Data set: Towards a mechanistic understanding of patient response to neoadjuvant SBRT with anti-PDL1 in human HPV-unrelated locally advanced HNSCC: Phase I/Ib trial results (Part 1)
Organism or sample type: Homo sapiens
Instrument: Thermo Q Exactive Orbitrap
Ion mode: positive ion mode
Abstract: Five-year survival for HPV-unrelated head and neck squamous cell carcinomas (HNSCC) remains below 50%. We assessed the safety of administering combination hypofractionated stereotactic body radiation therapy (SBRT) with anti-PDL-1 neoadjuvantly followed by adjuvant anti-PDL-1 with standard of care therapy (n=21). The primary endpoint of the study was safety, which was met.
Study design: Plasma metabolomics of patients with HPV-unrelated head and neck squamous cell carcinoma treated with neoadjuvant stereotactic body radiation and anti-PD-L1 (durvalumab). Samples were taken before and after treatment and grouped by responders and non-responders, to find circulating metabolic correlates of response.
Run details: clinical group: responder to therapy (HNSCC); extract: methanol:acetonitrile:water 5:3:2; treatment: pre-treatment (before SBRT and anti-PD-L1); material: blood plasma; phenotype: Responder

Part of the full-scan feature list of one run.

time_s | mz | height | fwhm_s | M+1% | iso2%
39 | 140.903 | 4.2e5 | 3 | - | -
39 | 254.823 | 4.1e5 | 3 | - | -
39 | 116.071 | 6.0e7 | 2 | 6 | -
39 | 70.066 | 3.4e6 | 1 | - | -
39 | 102.067 | 1.3e6 | 3 | - | -
39 | 187.058 | 1.0e6 | 2 | - | -
39 | 121.072 | 7.6e5 | 1 | - | -
39 | 138.055 | 4.9e5 | 2 | - | -
39 | 86.097 | 4.0e8 | 1 | 6 | -
39 | 118.086 | 8.3e7 | 2 | 6 | 6
39 | 204.123 | 3.3e7 | 1 | - | -
39 | 72.082 | 2.5e7 | 1 | 5 | -
39 | 182.081 | 1.6e7 | 1 | 9 | -
39 | 150.058 | 6.5e6 | 1 | - | -
39 | 169.036 | 6.5e6 | 2 | 5 | -
39 | 160.133 | 4.6e6 | 1 | - | -
39 | 165.055 | 4.6e6 | 1 | 7 | -
39 | 130.086 | 4.0e6 | 1 | - | -
39 | 136.076 | 3.7e6 | 1 | - | -
39 | 137.046 | 2.7e6 | 2 | - | -
39 | 133.032 | 2.6e6 | 1 | - | -
39 | 226.045 | 2.0e6 | 1 | - | -
39 | 229.155 | 2.0e6 | 1 | 11 | -
39 | 270.958 | 1.9e6 | 2 | - | -
39 | 139.050 | 1.8e6 | 1 | - | -
39 | 207.162 | 1.7e6 | 1 | - | -
39 | 102.128 | 1.7e6 | 2 | - | -
39 | 192.159 | 1.5e6 | 2 | - | -
39 | 87.094 | 1.4e6 | 2 | - | -
39 | 218.139 | 1.3e6 | 1 | - | -
39 | 123.044 | 1.2e6 | 1 | 8 | -
39 | 144.102 | 1.0e6 | 2 | - | -
39 | 172.133 | 1.0e6 | 1 | - | -
39 | 248.976 | 9.2e5 | 1 | - | -
39 | 119.016 | 8.4e5 | 1 | - | -
39 | 234.981 | 7.0e5 | 1 | - | -
39 | 215.016 | 5.9e5 | 1 | - | -
39 | 209.159 | 5.4e5 | 1 | - | -
39 | 148.097 | 5.3e5 | 1 | - | -
39 | 119.049 | 5.1e5 | 1 | - | -
39 | 86.546 | 4.4e5 | 1 | - | -
39 | 247.042 | 4.1e5 | 1 | - | -
39 | 189.073 | 3.9e5 | 2 | - | -
39 | 378.208 | 3.8e5 | 1 | 43 | -
40 | 132.102 | 5.9e7 | 2 | 6 | -
40 | 82.946 | 1.8e6 | 2 | - | -
40 | 176.066 | 1.4e6 | 2 | - | -
40 | 84.082 | 4.6e5 | 9 | - | -
40 | 162.014 | 4.4e5 | 1 | - | -
40 | 166.086 | 8.1e6 | 2 | 10 | -
40 | 148.060 | 1.4e6 | 1 | - | -
40 | 636.758 | 1.2e6 | 2 | - | -
40 | 241.031 | 1.2e6 | 3 | - | -
40 | 205.097 | 8.5e5 | 2 | 12 | -
40 | 167.013 | 8.5e5 | 2 | - | -
40 | 217.105 | 7.9e5 | 2 | - | -
40 | 173.078 | 7.7e5 | 2 | - | -
40 | 188.071 | 7.7e5 | 2 | - | -
40 | 232.154 | 6.3e5 | 2 | - | -
40 | 84.045 | 6.2e5 | 10 | - | -
40 | 153.066 | 5.9e5 | 2 | - | -
40 | 151.039 | 4.7e5 | 4 | - | -
40 | 131.053 | 4.1e5 | 4 | - | -
40 | 151.035 | 4.0e5 | 2 | - | -
40 | 148.080 | 3.9e5 | 3 | - | -
40 | 261.131 | 3.8e5 | 2 | - | -
40 | 265.023 | 3.7e5 | 3 | - | -
40 | 323.011 | 1.9e6 | 2 | 6 | -
40 | 631.803 | 8.0e5 | 2 | - | -
40 | 138.906 | 6.2e5 | 3 | - | -
40 | 126.022 | 5.2e5 | 3 | - | -
40 | 222.888 | 4.8e5 | 2 | - | -
40 | 124.040 | 3.9e5 | 69 | - | -
41 | 142.948 | 5.2e6 | 2 | - | -
41 | 164.930 | 3.2e6 | 2 | - | -
41 | 262.907 | 6.2e5 | 2 | - | -
41 | 699.865 | 1.7e6 | 4 | 18 | 3
41 | 88.076 | 5.2e5 | 10 | - | -
41 | 124.898 | 4.8e5 | 6 | - | -
42 | 198.097 | 5.4e5 | 4 | - | -
42 | 126.895 | 4.8e5 | 6 | - | -
42 | 79.022 | 1.9e6 | 8 | 2 | 5
43 | 98.985 | 8.4e6 | 5 | - | -
43 | 140.011 | 2.1e6 | 5 | - | -
43 | 659.834 | 1.6e6 | 5 | 14 | -
43 | 371.101 | 9.3e5 | 71 | - | -
43 | 136.062 | 8.7e5 | 79 | - | -
43 | 127.039 | 6.3e5 | 68 | - | -
43 | 148.043 | 1.1e6 | 3 | - | -
45 | 146.027 | 8.9e5 | 5 | - | -
45 | 123.056 | 4.9e5 | 70 | - | -
47 | 242.982 | 1.5e6 | 3 | 8 | -
47 | 281.922 | 7.4e5 | 3 | 5 | 35
47 | 236.998 | 5.2e5 | 3 | 5 | -
48 | 473.949 | 4.1e5 | 2 | 18 | 31
49 | 166.053 | 5.2e5 | 4 | - | -
49 | 437.972 | 4.0e6 | 4 | - | -
49 | 393.983 | 8.9e5 | 5 | 18 | -
49 | 125.024 | 3.8e5 | 3 | - | -
49 | 402.087 | 2.3e6 | 4 | 15 | 4
49 | 238.092 | 7.7e5 | 6 | 12 | -
49 | 145.050 | 7.4e5 | 67 | 8 | -
49 | 143.034 | 4.6e5 | 5 | - | -
50 | 210.061 | 1.2e8 | 4 | 7 | 1
50 | 215.016 | 7.3e7 | 6 | 7 | 1
50 | 193.034 | 4.0e7 | 4 | 7 | 2
50 | 129.018 | 3.7e7 | 4 | 6 | 1
50 | 147.029 | 3.0e7 | 4 | 5 | 1
50 | 175.024 | 2.5e7 | 4 | 7 | 1
50 | 157.013 | 8.8e6 | 4 | 6 | 1
50 | 230.990 | 2.6e6 | 5 | 7 | 9
50 | 182.081 | 2.6e6 | 7 | 9 | -
50 | 409.019 | 1.6e6 | 8 | 16 | -
50 | 68.998 | 1.5e6 | 4 | 3 | -
50 | 223.064 | 1.1e6 | 68 | - | -
50 | 87.008 | 7.6e5 | 4 | - | -
50 | 136.076 | 5.9e5 | 7 | - | -
50 | 171.029 | 3.8e5 | 3 | - | -
50 | 235.092 | 3.8e5 | 11 | - | -
50 | 139.002 | 1.6e7 | 4 | 7 | 1
50 | 111.008 | 1.0e7 | 4 | 6 | 1
50 | 407.043 | 3.1e6 | 5 | 14 | 3
50 | 293.098 | 1.9e6 | 8 | 13 | -
50 | 438.979 | 1.2e6 | 7 | - | -
50 | 615.035 | 8.9e5 | 8 | 22 | -
50 | 133.105 | 8.6e5 | 8 | - | -
50 | 165.055 | 6.1e5 | 6 | - | -
50 | 152.034 | 4.4e5 | 4 | 9 | -
50 | 308.523 | 4.3e5 | 5 | 29 | -
50 | 256.043 | 4.1e5 | 5 | 15 | -
50 | 407.030 | 4.1e5 | 8 | - | -
51 | 308.021 | 1.9e6 | 5 | - | -
51 | 125.108 | 8.1e5 | 3 | 10 | -
52 | 132.102 | 1.2e7 | 10 | - | -
53 | 212.008 | 1.4e6 | 8 | - | -
56 | 287.980 | 4.2e5 | 7 | 10 | 18
58 | 236.998 | 3.8e5 | 12 | 8 | -
62 | 158.003 | 4.6e5 | 42 | - | -
62 | 102.034 | 1.6e6 | 21 | - | -
62 | 104.107 | 1.6e6 | 7 | - | -
62 | 167.013 | 6.2e5 | 27 | - | -
62 | 182.985 | 4.5e5 | 43 | - | -
62 | 125.986 | 3.9e5 | 40 | - | -
62 | 143.040 | 3.8e5 | 40 | - | -
68 | 166.086 | 4.0e6 | 22 | 11 | -
68 | 120.081 | 2.0e6 | 21 | 10 | -
68 | 152.071 | 5.8e5 | 15 | 9 | -
68 | 345.129 | 3.9e5 | 10 | 16 | -
74 | 90.527 | 9.9e5 | 41 | - | -
80 | 105.091 | 1.6e6 | 21 | 6 | -
80 | 87.081 | 3.4e6 | 21 | 6 | -
80 | 69.071 | 7.1e5 | 21 | 6 | -
82 | 113.964 | 4.2e5 | 45 | - | -
88 | 99.532 | 4.6e5 | 43 | - | -
95 | 104.107 | 1.7e6 | 7 | - | -
102 | 367.892 | 5.6e5 | 5 | - | -
102 | 129.055 | 4.4e5 | 3 | - | -
102 | 631.803 | 1.3e8 | 3 | 11 | 1
102 | 614.776 | 7.2e7 | 2 | 12 | 2
102 | 360.968 | 2.5e7 | 2 | 11 | 1
102 | 632.786 | 5.5e6 | 2 | 11 | 2
102 | 659.834 | 5.2e6 | 10 | 15 | 2
102 | 636.758 | 3.5e6 | 6 | 12 | 2
102 | 655.803 | 1.4e6 | 2 | 13 | 7
102 | 487.872 | 1.3e6 | 2 | - | -
102 | 652.732 | 6.1e5 | 5 | 11 | -
103 | 185.128 | 5.2e5 | 2 | 14 | -
103 | 378.208 | 3.9e5 | 2 | 48 | -
103 | 818.866 | 5.1e6 | 2 | 23 | 4
103 | 129.055 | 6.7e5 | 1 | 6 | -
103 | 101.060 | 4.3e5 | 2 | - | -
103 | 205.097 | 1.7e7 | 1 | 12 | -
103 | 188.070 | 1.6e7 | 1 | 11 | -
103 | 146.060 | 5.5e5 | 2 | - | -
103 | 239.149 | 5.2e5 | 2 | - | -
103 | 159.092 | 4.2e5 | 1 | - | -
104 | 152.071 | 3.0e6 | 2 | 7 | -
104 | 181.072 | 2.9e6 | 2 | 8 | -
104 | 733.331 | 2.2e6 | 2 | 79 | -
104 | 743.341 | 7.1e5 | 1 | 141 | -
104 | 209.138 | 6.6e5 | 1 | 8 | -
104 | 300.202 | 5.6e5 | 2 | - | -
104 | 554.176 | 4.7e5 | 57 | 49 | 37
104 | 261.144 | 4.2e5 | 2 | - | -
104 | 123.081 | 6.1e5 | 2 | - | -
104 | 111.040 | 5.6e5 | 3 | - | -
104 | 151.075 | 4.7e5 | 2 | - | -
104 | 808.832 | 4.7e5 | 1 | 72 | -
104 | 344.228 | 9.9e5 | 1 | - | -
104 | 104.108 | 8.9e5 | 2 | - | -
104 | 232.027 | 7.4e5 | 2 | 8 | -
104 | 253.164 | 7.3e5 | 2 | - | -
104 | 500.271 | 6.7e5 | 1 | 24 | -
104 | 505.907 | 6.6e5 | 2 | - | -
104 | 169.086 | 5.3e5 | 2 | - | -
104 | 328.160 | 4.6e5 | 1 | - | -
104 | 195.123 | 4.6e5 | 67 | - | -
104 | 628.194 | 3.9e5 | 66 | - | -
105 | 247.144 | 1.1e7 | 1 | 15 | 1
105 | 102.034 | 2.0e6 | 3 | - | -
105 | 246.170 | 1.2e6 | 1 | 12 | -
105 | 154.990 | 8.5e5 | 3 | - | -
105 | 388.254 | 7.9e5 | 1 | - | -
105 | 167.013 | 7.2e5 | 2 | - | -
105 | 94.046 | 6.9e5 | 3 | - | -
105 | 122.547 | 5.7e5 | 3 | - | -
105 | 372.186 | 4.8e5 | 1 | - | -
105 | 182.985 | 4.3e5 | 2 | - | -
105 | 139.018 | 4.3e5 | 2 | - | -
105 | 139.075 | 2.7e6 | 3 | 9 | -
105 | 110.020 | 1.2e6 | 3 | - | -
105 | 486.865 | 6.8e5 | 2 | - | -
105 | 130.159 | 4.7e5 | 2 | - | -
105 | 432.280 | 4.7e5 | 1 | - | -
106 | 223.154 | 4.4e5 | 2 | - | -
106 | 160.133 | 4.0e5 | 2 | - | -
106 | 195.088 | 4.1e6 | 2 | 8 | -
106 | 129.102 | 2.2e6 | 2 | - | -
106 | 265.118 | 1.6e6 | 2 | 11 | -
107 | 737.731 | 4.6e5 | 2 | - | -
107 | 187.096 | 1.1e8 | 2 | 10 | 1
107 | 227.089 | 1.2e7 | 2 | 10 | 1
107 | 205.107 | 1.2e7 | 2 | 10 | -
107 | 129.055 | 5.1e6 | 2 | 7 | -
107 | 111.044 | 2.8e6 | 2 | 6 | -
107 | 147.065 | 2.3e6 | 2 | 6 | -
107 | 101.060 | 1.9e6 | 2 | - | -
107 | 222.134 | 1.2e6 | 2 | - | -
107 | 169.086 | 7.9e5 | 2 | - | -
107 | 83.050 | 6.8e5 | 2 | - | -
108 | 180.065 | 4.3e5 | 2 | - | -
109 | 138.055 | 1.2e6 | 3 | - | -
109 | 274.092 | 5.1e5 | 2 | - | -
109 | 84.058 | 4.9e5 | 6 | - | -
109 | 114.092 | 2.7e7 | 3 | 7 | -
109 | 155.118 | 6.1e5 | 3 | - | -
109 | 87.081 | 1.3e6 | 4 | - | -
109 | 239.091 | 1.2e6 | 3 | 14 | -
109 | 286.201 | 8.4e5 | 3 | 18 | -
110 | 245.138 | 5.2e6 | 2 | 15 | -
110 | 285.131 | 2.9e6 | 2 | 13 | -
110 | 308.206 | 1.4e6 | 2 | 17 | 39
110 | 280.175 | 5.3e5 | 2 | - | -
110 | 69.071 | 4.7e5 | 3 | - | -
111 | 128.107 | 7.2e6 | 2 | 8 | -
111 | 84.082 | 2.1e6 | 16 | - | -
111 | 263.149 | 1.9e6 | 2 | 13 | -
111 | 118.087 | 1.4e6 | 6 | - | -
111 | 113.060 | 7.7e5 | 7 | - | -
111 | 177.091 | 7.0e5 | 2 | - | -
111 | 239.146 | 5.5e5 | 3 | - | -
111 | 463.130 | 4.1e5 | 6 | 29 | -
111 | 151.112 | 4.0e5 | 3 | - | -
111 | 137.046 | 3.9e5 | 16 | - | -
111 | 568.340 | 3.8e5 | 5 | 40 | -
111 | 215.128 | 2.0e8 | 2 | 12 | 1
111 | 233.138 | 1.5e8 | 2 | 12 | 1
111 | 255.120 | 6.2e7 | 3 | 13 | 1
111 | 129.055 | 3.1e7 | 2 | 6 | -
111 | 147.065 | 2.4e7 | 2 | 7 | -
111 | 250.165 | 1.9e7 | 2 | 11 | 1
111 | 111.044 | 1.4e7 | 3 | 7 | -
111 | 101.060 | 9.7e6 | 3 | 5 | -
111 | 197.117 | 9.4e6 | 2 | 13 | -
111 | 278.196 | 6.4e6 | 2 | 13 | -
111 | 256.154 | 3.6e6 | 3 | 14 | -
111 | 83.050 | 3.2e6 | 2 | - | -
111 | 487.251 | 2.9e6 | 2 | 24 | 6
111 | 271.094 | 2.7e6 | 3 | 14 | 7
111 | 105.091 | 2.4e6 | 4 | 6 | -
111 | 153.091 | 1.5e6 | 3 | 9 | -
111 | 522.355 | 1.3e6 | 6 | - | -
111 | 179.107 | 1.1e6 | 3 | - | -
111 | 114.074 | 1.0e6 | 3 | 12 | -
111 | 252.112 | 9.4e5 | 3 | 30 | -
111 | 177.073 | 8.2e5 | 4 | 19 | -
111 | 288.217 | 8.1e5 | 2 | - | -
111 | 142.086 | 7.0e5 | 3 | - | -
111 | 86.097 | 6.7e5 | 6 | - | -
111 | 509.233 | 6.4e5 | 3 | 22 | -
111 | 503.216 | 5.0e5 | 2 | 29 | -
111 | 465.269 | 4.9e5 | 2 | 23 | -
111 | 124.076 | 4.8e5 | 2 | - | -
111 | 114.067 | 4.5e5 | 13 | - | -
111 | 170.081 | 4.5e5 | 3 | - | -
111 | 137.132 | 4.3e5 | 3 | - | -
111 | 519.188 | 4.3e5 | 2 | - | -
111 | 554.176 | 4.1e5 | 8 | 47 | 31
112 | 146.118 | 4.3e5 | 3 | - | -
112 | 187.096 | 1.0e7 | 3 | 9 | 1
112 | 253.120 | 9.6e6 | 3 | - | -
112 | 350.181 | 7.0e6 | 2 | 15 | 2
112 | 333.154 | 3.5e6 | 2 | 17 | -
112 | 355.136 | 3.0e6 | 2 | 16 | -
112 | 104.107 | 8.6e5 | 4 | - | -
112 | 275.102 | 7.8e5 | 2 | - | -
112 | 205.107 | 5.4e5 | 3 | - | -
112 | 327.216 | 4.7e5 | 4 | - | -
113 | 167.047 | 2.0e6 | 3 | 6 | -
113 | 298.178 | 1.8e6 | 3 | 16 | -
113 | 213.196 | 1.1e6 | 4 | 13 | -
113 | 229.143 | 1.1e6 | 3 | 11 | -
113 | 254.123 | 1.0e6 | 3 | - | -
113 | 314.232 | 6.1e5 | 3 | 18 | -
113 | 102.128 | 5.4e5 | 8 | - | -
114 | 114.074 | 1.1e6 | 4 | - | -
114 | 163.133 | 4.4e5 | 4 | - | -
114 | 83.061 | 1.1e8 | 13 | 5 | -
114 | 408.222 | 6.8e6 | 3 | 20 | 4
114 | 373.185 | 5.0e6 | 3 | 22 | 3
114 | 413.178 | 3.5e6 | 2 | 19 | 3
114 | 74.097 | 3.4e6 | 10 | 5 | -
114 | 273.169 | 1.6e6 | 3 | 14 | -
114 | 391.196 | 1.4e6 | 2 | 22 | -
114 | 97.077 | 1.3e6 | 11 | - | -
114 | 520.340 | 1.2e6 | 8 | - | -
114 | 336.238 | 7.1e5 | 3 | 19 | -
114 | 111.021 | 6.9e5 | 5 | - | -
114 | 494.324 | 4.6e5 | 7 | - | -
115 | 383.167 | 3.1e6 | 3 | 20 | 3
115 | 406.243 | 2.3e6 | 3 | 22 | -
115 | 84.058 | 8.5e5 | 12 | - | -
115 | 191.107 | 5.8e5 | 2 | 14 | -
115 | 101.071 | 5.3e5 | 14 | - | -
115 | 361.185 | 1.4e7 | 3 | 19 | 3
115 | 378.212 | 1.1e7 | 3 | 19 | 3
115 | 343.175 | 4.0e6 | 3 | 19 | 3
115 | 183.078 | 5.9e5 | 2 | - | -
115 | 363.217 | 4.0e5 | 3 | 21 | -
115 | 316.248 | 6.4e5 | 3 | 22 | -
116 | 496.339 | 1.6e7 | 8 | 27 | 5
116 | 524.371 | 5.5e6 | 11 | 30 | -
116 | 703.574 | 3.7e6 | 9 | 45 | 11
116 | 544.339 | 1.4e6 | 8 | 31 | -
116 | 701.558 | 7.1e5 | 9 | 41 | -
117 | 436.254 | 9.3e6 | 4 | 21 | 4
117 | 401.217 | 7.4e6 | 4 | 23 | -
117 | 464.285 | 3.7e6 | 5 | 24 | 5
117 | 441.209 | 3.2e6 | 4 | 23 | 3
117 | 169.086 | 1.3e6 | 3 | 10 | -
117 | 184.073 | 1.2e6 | 9 | 6 | -
117 | 241.227 | 8.8e5 | 4 | 18 | -
117 | 186.131 | 5.9e5 | 7 | - | -
117 | 343.285 | 4.7e5 | 7 | 13 | -
117 | 675.543 | 3.7e5 | 10 | - | -
117 | 274.274 | 8.4e5 | 4 | 17 | -
118 | 419.227 | 2.9e6 | 4 | 24 | 4
118 | 104.107 | 6.2e5 | 2 | - | -
118 | 275.185 | 5.8e5 | 3 | 13 | -
118 | 257.174 | 5.5e5 | 3 | 16 | -
119 | 223.096 | 1.4e6 | 3 | 12 | -
119 | 181.086 | 7.9e5 | 3 | 10 | -
119 | 774.600 | 7.7e5 | 10 | - | -
119 | 758.568 | 7.6e6 | 10 | 48 | -
119 | 786.600 | 3.0e6 | 10 | - | -
119 | 782.568 | 2.9e6 | 10 | - | -
119 | 761.587 | 2.6e6 | 10 | 26 | -
119 | 785.587 | 8.5e5 | 9 | - | -
119 | 564.301 | 8.3e5 | 3 | 29 | 7
119 | 806.568 | 7.7e5 | 9 | 53 | -
119 | 748.584 | 5.6e5 | 10 | 45 | 15
119 | 788.609 | 5.4e5 | 10 | - | -
119 | 331.247 | 5.1e5 | 4 | 20 | -
120 | 547.274 | 4.1e5 | 3 | 39 | 7
120 | 760.583 | 5.9e6 | 10 | - | -
120 | 447.258 | 2.0e6 | 3 | 24 | 4
120 | 784.583 | 2.0e6 | 10 | - | -
120 | 783.572 | 1.5e6 | 10 | - | -
120 | 787.603 | 1.5e6 | 10 | - | -
120 | 313.237 | 9.9e5 | 4 | 19 | -
120 | 734.569 | 8.8e5 | 11 | - | -
120 | 492.316 | 8.2e5 | 3 | 29 | -
120 | 808.583 | 7.7e5 | 10 | 49 | -
120 | 469.240 | 6.3e5 | 4 | 26 | 5
120 | 295.226 | 4.9e5 | 4 | 19 | -
120 | 518.322 | 4.5e5 | 8 | - | -
120 | 429.248 | 4.2e5 | 3 | 19 | -
120 | 775.603 | 3.7e5 | 10 | - | -
122 | 223.063 | 8.8e5 | 3 | 4 | -
122 | 592.332 | 7.3e5 | 2 | 31 | 10
122 | 104.107 | 6.1e5 | 4 | 6 | -
122 | 575.306 | 4.9e5 | 3 | 33 | 8
122 | 228.196 | 4.6e5 | 3 | 13 | -
122 | 215.128 | 8.2e5 | 3 | 11 | -
128 | 415.211 | 7.9e5 | 3 | 28 | 4
128 | 197.165 | 5.6e5 | 3 | 13 | -
128 | 104.107 | 5.5e5 | 3 | - | -
130 | 256.300 | 6.8e5 | 3 | 18 | 1
135 | 446.274 | 1.7e6 | 2 | 24 | 4
135 | 451.230 | 9.0e5 | 2 | 24 | 4
135 | 429.248 | 6.1e5 | 2 | 24 | 4
139 | 632.364 | 4.7e5 | 2 | 32 | 8
139 | 637.319 | 4.3e5 | 2 | 35 | 9
141 | 100.040 | 1.5e6 | 32 | 4 | -
141 | 117.066 | 7.5e5 | 31 | 5 | -
146 | 104.107 | 4.1e5 | 2 | - | -
151 | 104.107 | 4.2e5 | 2 | - | -
153 | 104.107 | 5.6e5 | 2 | - | -
156 | 338.341 | 1.1e6 | 4 | - | -
161 | 104.107 | 4.4e5 | 2 | 5 | -
